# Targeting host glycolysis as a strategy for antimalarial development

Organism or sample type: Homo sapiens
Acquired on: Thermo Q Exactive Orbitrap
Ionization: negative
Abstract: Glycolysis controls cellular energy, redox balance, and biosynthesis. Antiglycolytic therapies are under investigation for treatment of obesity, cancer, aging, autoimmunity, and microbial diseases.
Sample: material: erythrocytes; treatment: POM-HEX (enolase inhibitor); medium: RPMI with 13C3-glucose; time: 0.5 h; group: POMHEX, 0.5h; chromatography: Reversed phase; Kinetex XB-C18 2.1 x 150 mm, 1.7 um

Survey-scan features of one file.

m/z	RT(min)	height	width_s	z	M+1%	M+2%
160.934	1.45	9.4e4	15	-	-	-
238.981	1.45	8.5e4	11	-	-	-
144.998	1.45	7.9e4	9	-	-	-
301.026	1.45	7.0e4	10	-	-	-
160.014	1.45	6.3e4	16	-	-	-
241.017	1.45	5.1e4	10	-	-	-
118.977	1.45	3.0e4	10	-	-	-
133.013	1.45	2.9e4	8	-	-	-
256.991	1.45	2.8e4	7	-	-	-
177.981	1.45	2.7e4	6	-	-	-
214.918	1.45	2.3e4	8	-	-	-
303.112	1.45	2.0e4	6	-	-	-
136.966	1.45	1.6e4	3	-	-	-
281.091	1.45	1.5e4	11	-	-	-
254.997	1.45	1.5e4	4	-	-	-
290.055	1.45	1.5e4	3	-	-	-
444.033	1.45	1.1e4	4	-	-	-
94.979	1.46	1.6e6	5	-	-	-
187.009	1.46	1.0e6	10	1	2	14
343.037	1.46	1.4e5	8	1	25	25
172.993	1.46	1.2e5	9	1	12	-
329.021	1.46	4.1e4	7	-	-	-
287.011	1.46	2.8e4	7	-	-	-
376.987	1.46	2.1e4	20	-	-	-
320.971	1.46	1.9e4	9	-	-	-
205.027	1.46	1.4e4	8	-	-	-
192.957	1.47	2.1e4	16	-	-	-
224.965	1.47	1.9e4	7	-	-	-
236.992	1.49	1.1e5	18	1	17	-
117.003	1.49	7.5e4	16	-	-	-
335.974	1.49	2.7e4	15	-	-	-
302.027	1.49	2.0e4	12	-	-	-
377.985	1.49	1.9e4	17	-	-	-
150.888	1.49	1.8e4	10	-	-	-
259.016	1.49	1.6e4	4	-	-	-
258.953	1.49	1.5e4	5	-	-	-
74.992	1.49	1.4e4	18	-	-	-
199.108	1.49	1.4e4	4	-	-	-
334.977	1.49	1.3e4	11	-	-	-
78.984	1.50	5.0e6	5	1	1	5
63.961	1.50	1.7e6	13	-	-	-
346.055	1.50	1.7e5	11	1	12	-
65.957	1.50	8.6e4	12	-	-	-
240.969	1.50	7.3e4	6	-	-	-
180.960	1.50	6.8e4	11	-	-	-
206.981	1.50	6.8e4	8	-	-	-
174.001	1.50	5.5e4	10	-	-	-
159.938	1.50	5.2e4	13	-	-	-
64.960	1.50	1.7e4	6	-	-	-
198.931	1.50	1.4e4	4	-	-	-
175.017	1.50	1.4e4	3	-	-	-
131.990	1.50	1.2e4	3	-	-	-
78.984	1.51	4.6e6	2	1	1	5
178.910	1.51	4.2e5	6	-	-	-
96.958	1.51	2.7e5	5	-	-	-
220.997	1.51	2.5e5	9	1	11	14
117.995	1.51	1.5e5	5	-	-	-
79.956	1.51	1.4e5	5	-	-	-
80.963	1.51	7.9e4	4	-	-	-
109.990	1.51	5.5e4	5	-	-	-
93.971	1.51	5.2e4	5	-	-	-
95.951	1.51	4.9e4	4	-	-	-
179.910	1.51	4.7e4	7	-	-	-
163.886	1.51	4.5e4	7	-	-	-
194.905	1.51	4.3e4	12	-	-	-
79.984	1.51	4.1e4	9	-	-	-
95.979	1.51	4.1e4	4	-	-	-
210.900	1.51	4.0e4	6	-	-	-
125.961	1.51	3.8e4	5	-	-	-
119.975	1.51	3.8e4	5	-	-	-
121.990	1.51	3.1e4	4	-	-	-
152.001	1.51	3.1e4	7	-	-	-
136.006	1.51	3.0e4	6	-	-	-
260.942	1.51	2.6e4	6	-	-	-
135.970	1.51	2.6e4	8	-	-	-
222.976	1.51	2.5e4	9	-	-	-
176.916	1.51	2.5e4	4	-	-	-
255.945	1.51	2.5e4	7	-	-	-
256.964	1.51	2.3e4	4	-	-	-
125.949	1.51	2.2e4	3	-	-	-
112.953	1.51	2.1e4	6	-	-	-
114.948	1.51	2.0e4	8	-	-	-
118.991	1.51	1.8e4	7	-	-	-
180.906	1.51	1.6e4	7	-	-	-
94.979	1.52	4.2e6	4	1	1	4
99.924	1.52	5.9e4	19	-	-	-
217.853	1.52	3.2e4	8	-	-	-
254.948	1.52	1.8e4	10	-	-	-
214.859	1.52	1.7e4	7	-	-	-
238.989	1.52	1.6e4	14	-	-	-
76.986	1.54	2.1e5	51	-	-	-
216.853	1.54	1.6e5	7	-	-	-
134.895	1.54	2.0e4	13	-	-	-
258.940	1.54	1.6e4	14	-	-	-
116.931	1.54	1.4e4	12	-	-	-
180.065	1.56	5.9e5	5	1	9	-
198.074	1.56	3.3e4	4	-	-	-
156.998	1.56	2.9e4	17	-	-	-
214.048	1.56	2.5e4	4	-	-	-
144.065	1.56	2.1e4	8	-	-	-
196.060	1.56	1.7e4	4	-	-	-
278.044	1.56	1.5e4	5	-	-	-
156.943	1.56	1.4e4	7	-	-	-
118.931	1.56	1.4e4	14	-	-	-
130.086	1.57	8.1e6	4	1	7	-
116.927	1.57	2.3e6	22	-	-	-
60.016	1.57	2.1e6	5	-	-	-
272.099	1.57	2.7e5	4	1	14	14
158.938	1.57	2.5e5	15	-	-	-
212.090	1.57	1.7e5	4	-	-	-
228.064	1.57	1.2e5	4	-	-	-
135.030	1.57	6.4e4	7	-	-	-
230.088	1.57	5.6e4	3	-	-	-
118.925	1.57	4.5e4	22	-	-	-
307.047	1.57	4.4e4	4	-	-	-
170.079	1.57	4.2e4	4	-	-	-
288.076	1.57	3.6e4	4	-	-	-
359.014	1.57	3.4e4	17	-	-	-
306.049	1.57	3.2e4	4	-	-	-
174.933	1.57	2.4e4	17	-	-	-
553.663	1.57	2.1e4	3	-	-	-
373.209	1.57	1.8e4	10	-	-	-
146.081	1.57	1.7e4	3	-	-	-
217.020	1.57	1.6e4	16	-	-	-
196.894	1.57	1.6e4	15	-	-	-
238.912	1.57	1.6e4	10	-	-	-
214.905	1.57	1.2e4	11	-	-	-
68.013	1.59	1.5e6	4	-	-	-
85.003	1.60	7.2e5	7	-	-	-
215.004	1.60	1.4e4	14	-	-	-
168.077	1.61	1.4e4	36	-	-	-
189.979	1.61	1.2e4	28	-	-	-
222.120	1.61	1.1e4	10	-	-	-
88.011	1.61	1.1e4	5	-	-	-
83.023	1.64	1.2e6	6	-	-	-
98.023	1.65	6.8e5	15	-	-	-
136.050	1.65	8.9e4	8	-	-	-
212.910	1.65	2.2e4	34	-	-	-
125.023	1.65	1.1e4	6	-	-	-
178.050	1.69	1.8e4	10	-	-	-
60.016	1.70	1.6e6	5	-	-	-
83.023	1.70	1.2e6	5	-	-	-
68.011	1.70	2.2e4	8	-	-	-
106.979	1.70	1.2e4	31	-	-	-
60.016	1.73	1.4e6	3	-	-	-
85.003	1.73	8.7e5	12	-	-	-
254.958	1.73	1.8e4	33	-	-	-
132.943	1.73	1.3e4	15	-	-	-
194.937	1.73	1.2e4	26	-	-	-
83.023	1.79	1.3e6	3	-	-	-
60.016	1.81	1.7e6	11	-	-	-
75.007	1.81	7.8e5	22	-	-	-
184.985	1.81	2.7e4	53	-	-	-
147.040	1.81	1.2e4	39	-	-	-
155.009	1.81	1.2e4	25	-	-	-
83.023	1.83	1.1e6	2	-	-	-
168.065	1.83	1.3e4	54	-	-	-
138.055	1.86	1.4e5	9	1	8	-
182.045	1.86	1.1e4	5	-	-	-
68.012	1.87	1.3e6	5	-	-	-
83.023	1.88	1.2e6	5	-	-	-
85.003	1.88	7.7e5	5	-	-	-
74.023	1.88	2.3e5	6	-	-	-
60.016	1.91	1.5e6	2	-	-	-
134.895	1.91	1.8e4	16	-	-	-
237.974	1.92	1.7e4	20	-	-	-
175.995	1.92	1.4e4	58	-	-	-
136.050	1.94	1.0e5	9	-	-	-
219.006	1.94	1.5e4	30	-	-	-
60.016	1.98	1.5e6	15	1	1	-
202.029	1.98	2.3e4	11	-	-	-
68.012	1.99	1.5e6	3	-	-	-
85.003	1.99	8.8e5	8	-	-	-
75.007	1.99	7.8e5	13	-	-	-
98.023	1.99	7.4e5	20	-	-	-
72.991	1.99	4.6e5	33	-	-	-
74.023	1.99	2.6e5	7	-	-	-
136.050	2.00	9.5e4	6	-	-	-
111.007	2.04	1.1e4	68	-	-	-
190.053	2.05	1.3e4	13	-	-	-
60.018	2.07	2.7e4	9	-	-	-
85.003	2.08	8.0e5	7	-	-	-
136.050	2.08	8.8e4	3	-	-	-
102.062	2.09	1.4e4	26	-	-	-
74.023	2.12	2.4e5	7	-	-	-
136.050	2.13	9.4e4	6	-	-	-
60.016	2.16	1.3e6	3	-	-	-
83.023	2.16	1.1e6	3	-	-	-
60.018	2.19	2.2e4	6	-	-	-
68.012	2.21	1.5e6	12	-	-	-
83.023	2.21	1.2e6	6	-	-	-
85.003	2.21	8.6e5	6	-	-	-
75.007	2.21	7.9e5	13	-	-	-
74.023	2.21	2.6e5	6	-	-	-
60.016	2.23	1.5e6	5	-	-	-
134.895	2.23	1.2e4	6	-	-	-
98.023	2.24	7.3e5	10	-	-	-
72.991	2.24	4.7e5	12	-	-	-
96.007	2.24	1.9e5	47	-	-	-
136.050	2.24	9.4e4	6	-	-	-
